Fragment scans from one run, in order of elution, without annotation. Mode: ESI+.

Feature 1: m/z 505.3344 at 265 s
91.0529 6
174.1255 44
192.1372 7
193.1391 6
254.0880 12
255.0808 9
298.0930 8
315.0971 31
316.0995 14
505.3336 100

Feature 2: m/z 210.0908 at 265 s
76.0195 36
120.9856 27
124.9919 29
133.0647 26
155.9818 26
167.0658 53
188.0155 30
194.0622 28
194.9255 28
195.0664 100

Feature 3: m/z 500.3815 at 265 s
181.0990 80
194.9144 63
244.8612 74
261.1093 74
294.8670 100
373.9753 80
412.8177 85
415.0287 72
416.8026 76
471.2291 98

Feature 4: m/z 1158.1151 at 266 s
107.9662 18
237.1083 100
240.1314 16
685.8898 18
697.7738 18
720.0684 16
755.5593 18
790.1574 16
815.6547 17
871.1683 21

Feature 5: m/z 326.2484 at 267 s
96.0268 50
130.0580 46
153.9502 44
184.1115 46
185.1151 78
224.1550 48
230.1274 46
308.2314 70
324.1639 48
326.2498 100

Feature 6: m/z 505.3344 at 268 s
127.8701 35
238.0787 34
251.1775 31
261.9142 51
284.7297 35
309.3620 37
317.0090 38
372.7103 36
427.9044 51
505.3399 100

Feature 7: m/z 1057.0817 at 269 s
136.0711 33
137.0806 41
571.1746 34
611.7330 31
630.7480 33
646.8710 32
723.8182 31
738.7599 31
859.9264 33
943.9812 100

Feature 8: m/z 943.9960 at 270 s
92.8950 50
386.0384 45
431.2047 52
562.1910 44
611.4420 47
657.8058 46
661.7886 40
764.6861 47
805.7155 50
944.0037 100

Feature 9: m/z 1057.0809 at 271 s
120.0789 43
136.0723 76
310.8903 57
352.2268 44
484.8637 42
807.4736 44
815.4056 40
943.9857 100
945.0197 60
961.0571 47

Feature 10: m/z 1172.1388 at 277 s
250.1503 15
251.1225 100
252.1250 26
253.1335 16
253.1721 17
899.5073 13
943.9922 25
944.9947 15
946.6726 14
966.7115 19

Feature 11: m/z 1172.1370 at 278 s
189.8131 10
250.1767 20
251.1213 100
251.1996 12
252.1296 19
253.1339 10
289.0787 10
380.1867 10
520.4870 14
944.0100 17

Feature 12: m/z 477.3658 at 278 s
103.0132 9
116.1142 9
135.1091 9
150.8933 10
156.0988 11
166.9984 14
249.1042 10
250.1765 100
251.1252 51
251.1806 12

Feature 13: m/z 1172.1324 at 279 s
249.1029 13
250.0525 13
251.1238 100
251.1574 14
251.1932 14
252.1270 16
252.9407 15
440.1820 13
773.2241 13
869.9943 12

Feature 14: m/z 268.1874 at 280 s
119.0798 94
157.0839 85
158.0946 88
183.0840 100
185.1203 83
195.1118 92
196.1140 90
197.1082 98
198.1121 85
211.1161 88

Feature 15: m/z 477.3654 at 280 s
217.8496 11
250.1123 13
250.1754 100
251.1267 9
251.1776 28
310.2272 9
323.2159 8
328.1117 8
349.2221 9
475.3517 8

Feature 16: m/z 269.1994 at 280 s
132.0907 36
133.1060 36
145.1159 40
173.1002 38
186.9936 49
197.1090 100
198.1231 73
211.1224 67
212.1151 38
269.1955 76

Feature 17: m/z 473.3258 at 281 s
95.0812 31
109.0942 31
110.9985 30
142.1247 32
169.1012 34
197.1495 30
250.1760 100
279.1783 37
385.8270 30
393.3069 33

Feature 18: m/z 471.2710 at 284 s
119.0818 17
121.0929 17
173.1158 21
234.0326 19
247.1291 100
248.1296 21
250.1743 73
252.1718 18
265.1301 30
324.9821 18

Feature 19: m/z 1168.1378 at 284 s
247.1264 100
248.1319 49
250.1246 30
250.1656 28
265.1406 45
490.1938 34
568.1237 29
588.7985 30
943.9859 54
944.9944 41

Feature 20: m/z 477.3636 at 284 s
121.9552 19
130.0874 20
183.0757 19
225.1440 20
236.1506 17
250.1745 100
251.1750 35
252.1813 19
255.0944 23
439.8021 17

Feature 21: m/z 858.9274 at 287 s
150.9770 46
189.0470 47
286.9437 76
316.9633 49
458.9302 96
460.9226 100
462.9227 78
478.9325 67
480.9366 46
856.9404 87

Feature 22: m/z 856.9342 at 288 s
198.7934 49
286.9607 46
288.9467 48
322.9690 59
458.9348 45
462.9412 100
470.2792 44
476.9455 78
479.9396 55
677.5232 44

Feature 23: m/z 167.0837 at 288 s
45.0742 34
99.0223 41
118.0654 37
128.0546 34
136.0175 29
139.0536 30
145.9539 31
148.0752 29
152.0612 89
165.0694 100

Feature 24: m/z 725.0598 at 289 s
137.0116 100
234.0222 31
259.9975 52
260.0022 38
374.0233 90
375.0280 30
376.0172 30
396.0033 32
451.8340 26
467.1892 26

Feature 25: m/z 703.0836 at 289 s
115.0304 85
116.0318 12
117.0252 19
141.0108 74
156.0511 13
352.0389 100
353.0434 25
354.0355 23
355.0318 12
396.0007 12

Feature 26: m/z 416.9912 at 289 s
109.0630 44
155.0584 34
158.9736 59
158.9992 32
160.9149 35
160.9709 100
161.9771 41
162.9717 34
177.0372 34
194.9588 32

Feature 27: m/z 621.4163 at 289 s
131.0017 8
136.0755 8
141.0116 8
272.1492 8
352.0246 8
410.2577 8
413.8536 7
504.8979 7
560.9780 7
621.4125 100

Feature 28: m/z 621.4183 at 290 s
115.0283 4
183.1216 4
384.7289 6
389.2498 6
389.9821 4
460.4379 4
504.4865 5
525.9362 4
585.2835 6
621.4162 100

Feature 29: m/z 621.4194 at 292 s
107.9662 2
273.1617 3
400.8347 2
446.8221 2
484.8372 2
577.0593 3
577.2410 2
586.3965 2
610.6845 2
621.4164 100

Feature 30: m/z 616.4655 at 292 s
117.0921 68
155.9944 72
182.8390 82
204.9840 68
229.1020 75
266.8691 68
342.0767 75
409.2347 89
525.3069 70
582.5518 100

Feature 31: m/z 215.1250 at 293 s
105.0536 23
117.0599 25
144.0725 31
171.0247 46
171.1049 100
171.9618 4
181.9172 10

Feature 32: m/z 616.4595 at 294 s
219.1679 75
262.9171 94
294.8435 73
383.0175 73
446.2757 100
446.8098 88
494.8372 73
542.8228 67
595.3574 65
614.3993 90

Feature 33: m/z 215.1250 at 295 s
109.0590 45
115.0540 49
131.9239 51
138.0448 52
146.0335 43
147.0744 57
170.0890 37
171.0941 100
182.9334 75
185.0988 38

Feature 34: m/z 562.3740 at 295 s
121.0975 30
219.1712 86
227.0521 29
269.0360 36
314.7770 31
362.2682 100
363.2693 48
395.4774 38
470.8411 31
486.8031 29

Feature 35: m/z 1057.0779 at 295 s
136.0688 28
142.9328 40
177.0455 35
249.1566 27
409.3277 33
410.8190 30
613.0040 29
814.3094 31
827.2079 31
943.9831 100

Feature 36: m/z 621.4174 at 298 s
105.0515 21
263.2366 27
292.8985 20
304.9840 20
315.1159 20
327.2075 22
430.9608 26
457.0364 21
569.9382 26
621.4132 100

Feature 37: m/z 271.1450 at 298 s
95.0474 50
99.0124 50
147.1153 80
159.0175 100
171.0936 40
174.1284 44
185.1122 72
187.1025 41
216.0730 41
218.0877 45

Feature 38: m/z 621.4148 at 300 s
98.9709 23
160.9783 25
260.0912 21
323.0159 17
324.3695 18
334.9688 19
348.0592 18
457.0835 23
619.3969 64
621.4205 100

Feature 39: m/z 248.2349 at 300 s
47.9987 16
106.0650 30
109.9379 15
119.0647 15
120.0811 21
124.0525 18
163.1340 16
176.1403 18
183.9496 15
248.2312 100

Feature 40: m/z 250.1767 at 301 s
71.9808 36
106.0638 100
107.0676 41
120.0775 40
128.0661 39
162.9795 42
177.1091 40
203.0368 36
222.0385 37
248.2380 74

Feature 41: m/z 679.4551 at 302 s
107.9622 16
210.9892 23
439.2397 17
480.0854 23
493.5939 21
535.1843 20
550.1512 19
565.2819 17
677.3997 17
679.4605 100

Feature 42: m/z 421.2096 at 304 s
123.0789 100
152.9910 71
185.0012 80
203.1756 66
229.1638 73
259.0744 83
283.0964 75
313.1967 75
318.8722 95
370.7991 76

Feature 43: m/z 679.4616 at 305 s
107.9642 3
191.1069 3
283.1734 3
421.2129 5
451.9868 3
489.4235 3
553.1520 3
555.9268 3
646.1976 4
679.4550 100

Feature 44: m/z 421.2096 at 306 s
122.1048 39
123.1253 60
230.8980 47
243.9092 58
245.0451 41
279.9904 44
299.0999 39
320.2029 47
419.1305 41
421.2046 100

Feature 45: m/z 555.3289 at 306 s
133.0624 22
144.0820 18
217.1187 18
226.0872 18
421.1974 26
456.3175 18
495.3063 100
496.3031 44
498.3231 20
555.3254 46

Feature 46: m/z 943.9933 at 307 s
110.0715 65
173.1055 67
310.7463 100
315.0947 74
536.8290 69
555.3264 74
580.2098 72
592.8924 91
613.8371 91
798.7473 83

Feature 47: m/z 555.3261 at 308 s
123.0436 27
148.1189 24
217.1188 27
294.9664 26
308.9665 21
380.8546 30
487.0135 30
495.3005 100
496.2922 64
555.3243 32

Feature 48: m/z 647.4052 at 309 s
210.1168 14
283.0697 13
297.1240 13
314.2438 12
335.1942 100
336.1994 21
340.0734 13
347.0127 14
353.2070 27
447.2179 12

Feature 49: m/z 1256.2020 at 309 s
223.1668 20
335.1993 18
353.2061 26
653.0210 21
846.9421 19
935.9977 23
943.9924 100
944.9981 37
945.0687 25
946.0143 30

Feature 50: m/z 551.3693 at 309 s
237.1430 27
238.1863 29
239.0920 28
239.1639 100
241.1197 28
242.1523 30
433.1785 31
437.1895 45
454.7544 27
549.3563 30

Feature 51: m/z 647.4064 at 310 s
197.1749 42
243.0833 38
274.9743 38
304.9669 37
335.1921 100
336.2006 38
353.1988 83
359.2429 40
414.1500 37
477.7594 46

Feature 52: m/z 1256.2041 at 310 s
335.1969 28
453.2152 34
462.8850 39
500.1871 30
772.7214 29
775.9228 29
943.9951 100
944.9669 36
945.0227 36
953.5813 28

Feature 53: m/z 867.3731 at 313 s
174.8332 5
265.8559 5
437.1946 5
438.1897 4
438.2310 4
453.1655 100
454.1705 19
455.1583 22
456.1714 5
459.1159 5

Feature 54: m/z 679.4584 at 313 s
303.1206 14
333.9025 14
416.6532 14
437.1893 100
438.2045 15
452.9019 16
487.3875 17
603.4029 14
677.4407 25
679.4568 61

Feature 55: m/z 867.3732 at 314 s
306.0628 4
317.9704 4
395.3192 5
453.1667 100
454.1667 32
455.1682 14
456.1490 6
456.1770 5
521.0054 4
686.6837 4

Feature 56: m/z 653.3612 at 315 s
239.1274 8
241.0982 8
290.1494 8
303.1275 10
316.0037 8
341.8120 8
348.3045 12
437.1897 100
438.1943 46
458.9793 10

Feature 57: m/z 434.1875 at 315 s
52.0152 35
107.0855 30
116.0328 32
119.0840 100
135.0823 45
142.0229 38
209.1257 29
233.0689 29
244.1147 36
303.1221 28

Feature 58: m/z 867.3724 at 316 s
183.1031 11
367.8047 12
384.4058 10
384.8079 11
430.1477 11
450.4864 12
453.1659 100
454.1725 13
454.1794 23
455.1753 20

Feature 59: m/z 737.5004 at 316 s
264.9026 16
318.8513 16
325.2202 17
351.1409 17
374.9082 16
437.1932 33
438.1788 28
468.4215 14
599.4345 15
737.5032 100

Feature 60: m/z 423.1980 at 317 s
124.0815 12
206.0812 19
208.0908 14
208.9789 13
223.0006 13
315.9578 14
318.2084 13
361.2343 13
368.1025 15
423.1957 100

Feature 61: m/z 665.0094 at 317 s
159.9824 12
160.9728 21
305.0080 21
332.9975 11
343.0000 100
344.0058 19
344.9954 71
346.0029 16
346.9993 23
437.1925 11

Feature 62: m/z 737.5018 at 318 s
77.9354 9
132.9157 8
216.0323 9
250.0813 8
388.9892 7
437.1896 12
541.4652 7
542.8881 10
719.7175 8
737.4988 100

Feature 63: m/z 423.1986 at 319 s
95.0483 12
146.0791 11
158.9744 36
160.9707 11
202.0962 11
242.9870 11
247.8919 10
248.1647 11
359.7563 12
423.1974 100

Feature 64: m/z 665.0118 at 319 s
160.9858 31
270.8148 26
321.0085 29
343.0015 100
343.9984 41
344.9945 41
366.9803 44
436.4199 25
437.1188 29
437.1842 49

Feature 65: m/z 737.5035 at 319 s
247.9264 9
271.9920 9
273.1618 8
357.9126 9
364.9812 11
437.1911 13
574.2993 8
673.6695 9
693.0560 9
737.5013 100

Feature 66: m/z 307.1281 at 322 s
122.0347 16
123.0328 19
133.0650 18
135.0376 18
137.0578 100
137.0807 20
138.0659 23
164.1277 22
241.1570 19
256.1039 18

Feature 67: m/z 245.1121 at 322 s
67.0919 60
105.0659 41
108.9677 55
134.9775 40
136.0503 49
141.0379 41
158.0923 39
172.1041 100
210.1199 39
231.1192 35

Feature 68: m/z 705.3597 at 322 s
112.0897 8
291.2083 11
291.8336 8
356.8819 9
390.3015 9
394.8604 9
437.1917 100
438.1958 51
441.2613 8
622.8404 9

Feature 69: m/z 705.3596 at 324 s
132.9867 35
291.1538 55
292.8780 35
377.7611 43
423.0025 37
435.1276 49
437.1957 100
438.2014 87
482.1938 34
487.9672 42

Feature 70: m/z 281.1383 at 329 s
105.0679 48
113.0547 48
129.8723 47
133.0614 100
149.0579 34
152.9886 45
153.1019 31
181.0162 56
196.1113 39
226.0783 47

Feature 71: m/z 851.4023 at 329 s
155.0561 13
276.9812 12
405.4546 12
406.8465 12
437.1906 100
438.1909 37
438.2346 15
451.9995 13
530.8369 12
807.9944 24

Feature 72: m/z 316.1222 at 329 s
69.0195 47
105.0678 56
107.0470 47
118.9995 49
128.9844 44
145.0488 100
149.0579 53
225.0738 45
226.0447 52
260.0493 49

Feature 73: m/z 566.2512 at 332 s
323.1554 16
374.4301 16
422.1843 17
437.1979 14
505.2012 15
525.2201 100
526.2250 39
537.0922 15
543.2361 24
563.3793 21

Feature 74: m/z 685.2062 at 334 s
247.8889 7
268.0900 9
298.0430 8
299.0313 13
353.1483 15
353.2624 7
354.0946 100
355.1018 21
356.0866 16
358.9502 9

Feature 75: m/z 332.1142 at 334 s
69.0824 18
123.0407 51
141.0205 27
154.0153 100
156.0126 25
185.0798 17
212.0691 25
214.0791 18
233.0430 24
276.0466 41

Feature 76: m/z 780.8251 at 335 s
255.0302 50
288.0078 92
289.0185 68
290.0054 43
307.9501 56
322.9768 46
354.6854 40
389.8876 45
438.8919 100
451.2130 40

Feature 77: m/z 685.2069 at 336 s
134.1069 20
176.0071 19
292.2516 19
300.0474 17
339.0664 18
354.0952 100
355.2064 18
426.4111 17
449.9790 20
561.1153 18

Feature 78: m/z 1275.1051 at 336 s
354.0947 100
355.1051 26
364.0349 25
630.0931 26
769.6033 23
800.0472 32
887.8444 32
943.9977 30
1014.9312 25
1027.1998 26

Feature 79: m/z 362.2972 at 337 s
102.0907 85
163.0430 50
170.9779 47
193.0517 51
194.1595 54
234.0208 45
283.2616 100
298.0511 56
340.3162 68
345.9225 51

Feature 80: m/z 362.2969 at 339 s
102.0894 100
123.1146 33
133.0602 27
144.9435 47
150.0950 27
158.9543 29
161.0995 27
194.1069 33
218.8733 28
253.8376 31

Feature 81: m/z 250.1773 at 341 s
133.0602 58
134.0562 68
135.0444 92
138.9629 78
171.0455 61
179.0826 100
191.1427 61
191.9360 63
197.9581 97
203.0764 66

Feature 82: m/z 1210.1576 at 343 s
233.0841 32
259.0555 35
289.1497 100
294.2049 26
307.1642 24
806.4394 29
892.9828 32
957.6423 25
975.9922 26
1081.0143 26

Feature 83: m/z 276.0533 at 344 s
99.9992 34
114.0090 29
129.0658 30
141.0228 29
154.0136 100
198.9252 40
204.0135 34
212.0749 35
222.9349 36
274.1780 31

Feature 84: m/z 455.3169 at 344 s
95.0832 42
140.9172 39
175.1542 100
195.1369 43
224.1461 43
252.9282 38
338.3321 44
362.9989 39
376.8217 38
378.4153 41

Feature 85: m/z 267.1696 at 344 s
98.9832 100
106.0412 33
132.9615 27
156.0815 31
170.0499 34
171.1002 28
172.0883 31
174.9804 36
176.9209 32
240.0360 28

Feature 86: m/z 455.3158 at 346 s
95.0831 100
118.0741 35
125.0943 46
133.0979 59
147.1142 51
151.0718 41
192.1152 39
237.1613 38
297.2141 36
350.2097 39

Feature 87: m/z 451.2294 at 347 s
119.0832 29
131.8301 27
158.0822 31
172.1119 28
205.1751 27
251.1397 27
299.9165 29
323.2197 27
336.8328 28
451.2314 100

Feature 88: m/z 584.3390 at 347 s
245.9153 43
249.0779 39
251.0767 70
252.0781 87
287.0789 37
321.0645 59
332.8810 37
368.4421 41
526.2703 54
584.3414 100

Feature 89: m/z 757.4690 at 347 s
219.1001 15
229.0991 13
310.1257 16
363.2569 15
501.3226 14
540.9693 16
559.7867 13
586.2474 20
685.4111 16
757.4664 100

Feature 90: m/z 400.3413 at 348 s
149.1333 52
160.1108 49
168.0780 53
184.1306 52
189.1283 53
230.9436 61
257.2390 80
266.1480 57
283.2566 100
400.3464 79

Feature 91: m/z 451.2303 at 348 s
104.9965 11
177.0429 12
189.1091 14
225.1845 12
230.9013 11
240.1225 13
286.8194 16
320.9409 11
348.8581 11
451.2291 100

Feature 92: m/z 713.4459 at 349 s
135.0028 17
340.8926 14
350.8909 15
382.0833 15
392.1831 14
433.2533 18
479.3160 20
518.2557 16
545.1115 22
713.4403 100

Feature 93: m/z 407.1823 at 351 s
133.0660 100
150.0829 40
171.1115 55
174.1391 38
199.0941 39
259.0747 42
285.2004 40
317.1512 58
325.0296 37
363.0941 42

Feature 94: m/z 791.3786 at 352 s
185.1368 17
188.1251 18
407.1823 100
408.1805 29
457.3136 17
479.3162 23
480.3250 33
495.2583 19
695.9604 22
704.9547 21

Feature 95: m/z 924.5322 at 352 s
407.1755 12
408.1868 8
453.9383 6
479.2979 7
480.3090 7
565.9567 8
677.9751 16
789.9952 22
922.0103 100
923.0175 23

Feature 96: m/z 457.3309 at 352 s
131.0831 66
135.1186 49
145.0987 50
147.1123 49
159.1145 100
162.1347 54
183.1205 50
187.1474 98
189.1646 47
421.3051 46

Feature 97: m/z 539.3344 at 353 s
287.1416 9
307.1418 54
308.1491 17
366.3367 9
425.3522 9
479.3084 34
480.3058 10
481.3175 12
537.3374 100
539.3386 9

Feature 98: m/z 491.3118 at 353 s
127.0367 95
145.1858 100
204.1532 86
235.0027 95
257.1425 98
257.1658 93
259.1069 80
294.8678 95
299.0868 84
338.2302 84

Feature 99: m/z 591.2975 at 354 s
133.0856 12
229.0271 12
291.1269 12
306.2372 12
306.9516 13
307.1420 100
307.8694 12
308.1528 16
309.1413 12
455.2985 13

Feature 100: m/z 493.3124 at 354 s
187.0185 10
215.0681 10
254.0948 10
287.1468 10
312.2610 11
341.2201 10
359.2171 11
365.1490 10
428.6960 11
493.3112 100

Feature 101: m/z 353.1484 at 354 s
115.0314 100
119.0800 27
141.0095 94
143.0043 31
161.9522 29
184.1119 31
199.1251 31
204.9758 27
232.9202 31
295.2062 29

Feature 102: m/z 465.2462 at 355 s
175.1624 13
195.1095 10
213.0936 11
307.0493 15
313.2078 13
348.0373 10
353.1551 15
354.1611 15
364.6740 15
465.2432 100

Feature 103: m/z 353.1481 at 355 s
102.9204 34
107.0810 34
115.0297 100
133.0741 36
141.0128 39
146.9875 30
152.0080 39
194.9759 32
195.0565 36
203.1135 31

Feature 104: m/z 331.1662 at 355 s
109.0341 28
121.0647 39
123.0416 21
127.0138 35
149.0941 35
187.0170 51
219.0401 100
220.0411 22
240.2786 34
311.0169 21

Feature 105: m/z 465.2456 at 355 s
133.0658 22
236.0105 20
244.1769 18
255.9892 19
327.2150 20
334.0480 19
380.7967 20
419.2655 19
437.3688 21
465.2439 100

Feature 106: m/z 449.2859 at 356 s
156.0742 26
171.0665 21
171.1160 20
231.0950 21
304.1021 22
311.2802 23
321.8295 22
323.2343 22
338.3361 21
449.2827 100

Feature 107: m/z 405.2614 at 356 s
81.9374 42
133.0683 62
165.0801 43
251.7996 36
265.9305 38
268.9512 43
294.1469 37
297.9964 57
402.3030 43
405.2606 100

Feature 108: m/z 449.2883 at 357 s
117.0534 46
123.1209 44
169.0288 44
211.9384 62
222.9023 45
277.1203 44
295.0861 49
359.3637 44
436.0000 44
449.2891 100

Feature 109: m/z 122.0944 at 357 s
96.9634 43
106.0641 53
107.0705 100

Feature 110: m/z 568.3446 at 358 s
235.0724 54
236.0817 100
251.0467 30
269.0623 75
277.0648 19
305.0627 34
307.0777 54
509.2717 43
510.2727 37
568.3439 68

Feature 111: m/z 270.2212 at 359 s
109.0610 19
156.0813 35
170.0957 22
170.9282 20
171.1019 92
172.1068 39
184.1129 62
185.1110 25
198.1283 31
270.2192 100

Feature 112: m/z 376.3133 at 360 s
101.9874 27
102.0891 44
123.1141 36
145.0416 27
202.1073 30
311.2908 100
313.3022 28
324.2111 28
328.8764 28
368.3386 33

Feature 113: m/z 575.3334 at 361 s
158.9618 13
193.0407 13
209.1256 13
211.1308 16
299.1596 100
300.1671 17
315.1584 16
316.1664 16
317.1793 17
318.1705 15

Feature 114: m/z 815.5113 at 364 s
128.9572 8
309.2079 9
389.1613 9
501.0727 8
532.7094 9
595.3859 9
608.2374 8
730.4354 8
730.6506 8
815.5059 100

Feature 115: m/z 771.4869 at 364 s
188.1412 12
369.8262 12
449.0336 12
473.8990 12
475.0740 13
478.1548 16
526.8134 12
546.8083 12
733.0252 14
771.4812 100

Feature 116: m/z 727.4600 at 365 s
140.0749 18
158.9516 18
226.9439 18
276.1138 18
301.1447 19
375.2044 20
380.8816 20
560.2997 19
585.3124 20
727.4707 100

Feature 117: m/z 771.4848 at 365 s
127.0388 7
190.0790 8
275.9219 8
304.1466 6
422.2943 7
522.4593 7
551.2855 7
619.6640 9
769.4316 8
771.4839 100

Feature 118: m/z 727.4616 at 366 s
130.9721 11
141.0518 11
173.0844 11
246.1118 12
271.1487 12
375.1992 14
496.6935 10
641.3447 27
722.7200 12
727.4586 100

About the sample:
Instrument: maXis
Preparation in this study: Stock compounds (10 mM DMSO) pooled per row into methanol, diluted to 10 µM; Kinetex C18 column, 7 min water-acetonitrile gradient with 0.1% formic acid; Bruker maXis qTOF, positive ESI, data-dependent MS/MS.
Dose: 10 µM
Run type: standard
Extract: methanol
Project: NIH Pharmacologically Active Library
